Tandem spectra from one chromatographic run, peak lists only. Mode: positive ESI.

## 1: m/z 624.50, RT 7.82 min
445.253: 48.1 | 574.296: 56.3 | 575.302: 24.1 | 603.793: 62.4 | 604.295: 100.0 | 604.799: 67.0 | 605.302: 25.9 | 614.785: 77.9 | 615.285: 62.3 | 622.770: 44.1

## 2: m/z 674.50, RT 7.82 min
274.104: 11.8 | 428.144: 15.5 | 445.253: 40.4 | 446.152: 21.3 | 574.293: 43.8 | 575.209: 19.1 | 593.221: 17.0 | 645.330: 100.0 | 646.334: 37.4 | 666.817: 11.6

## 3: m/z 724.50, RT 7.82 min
705.790: 100.0 | 706.293: 86.3 | 706.792: 39.0 | 707.292: 25.4 | 708.789: 19.9 | 713.776: 50.0 | 714.280: 31.3 | 714.775: 24.6 | 716.781: 35.3 | 717.280: 19.5

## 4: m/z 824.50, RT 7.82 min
801.823: 48.9 | 806.811: 100.0 | 807.310: 73.1 | 807.812: 65.0 | 808.306: 37.1 | 809.810: 77.5 | 810.311: 71.6 | 810.820: 42.8 | 817.799: 70.3 | 820.803: 37.0

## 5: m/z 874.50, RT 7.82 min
274.103: 60.8 | 841.860: 78.6 | 851.275: 62.0 | 856.764: 64.4 | 859.954: 100.0 | 860.450: 80.1 | 862.317: 60.4 | 863.965: 90.0 | 867.316: 62.7 | 868.382: 57.5

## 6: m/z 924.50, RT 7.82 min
903.444: 49.9 | 903.781: 55.3 | 903.968: 45.8 | 904.672: 52.5 | 905.207: 37.6 | 905.482: 100.0 | 906.492: 54.1 | 910.438: 56.6 | 915.493: 39.4 | 917.476: 35.3

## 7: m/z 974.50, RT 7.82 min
953.512: 57.9 | 953.852: 100.0 | 954.190: 62.4 | 954.518: 40.0 | 961.190: 49.2 | 961.517: 38.4 | 967.525: 51.1 | 967.860: 50.0 | 968.186: 39.7 | 968.522: 45.2

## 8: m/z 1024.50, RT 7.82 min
1020.509: 100.0 | 1021.513: 57.6 | 1022.517: 31.3

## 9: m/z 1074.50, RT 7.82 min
869.338: 7.4 | 926.348: 7.9 | 1058.474: 100.0 | 1059.470: 72.9 | 1060.474: 39.3 | 1061.445: 6.8 | 1062.484: 10.1 | 1064.486: 25.8 | 1065.493: 11.7 | 1070.519: 5.8

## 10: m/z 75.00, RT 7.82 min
51.022: 3.9 | 53.003: 10.4 | 53.040: 7.6 | 56.048: 3.7 | 59.051: 100.0 | 60.052: 11.2 | 60.082: 3.8 | 61.031: 11.1 | 67.054: 7.1 | 69.047: 14.5

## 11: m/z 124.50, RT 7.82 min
55.054: 16.6 | 58.065: 73.8 | 59.050: 38.3 | 59.072: 15.6 | 65.038: 15.3 | 70.065: 25.7 | 73.064: 13.2 | 108.078: 13.2 | 118.087: 100.0 | 121.029: 16.2

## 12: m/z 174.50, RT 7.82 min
70.066: 54.0 | 84.961: 35.7 | 103.044: 45.9 | 107.053: 40.3 | 115.057: 40.8 | 120.084: 39.9 | 133.067: 37.3 | 135.045: 62.1 | 149.026: 78.2 | 162.115: 100.0

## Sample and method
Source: Homo sapiens
Acquired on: TripleTOF 5600+
Study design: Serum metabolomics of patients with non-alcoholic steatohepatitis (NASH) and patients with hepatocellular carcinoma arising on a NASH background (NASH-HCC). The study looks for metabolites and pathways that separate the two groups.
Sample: clinical group: NASH without carcinoma; method: SWATH positive mode; material: serum
Study: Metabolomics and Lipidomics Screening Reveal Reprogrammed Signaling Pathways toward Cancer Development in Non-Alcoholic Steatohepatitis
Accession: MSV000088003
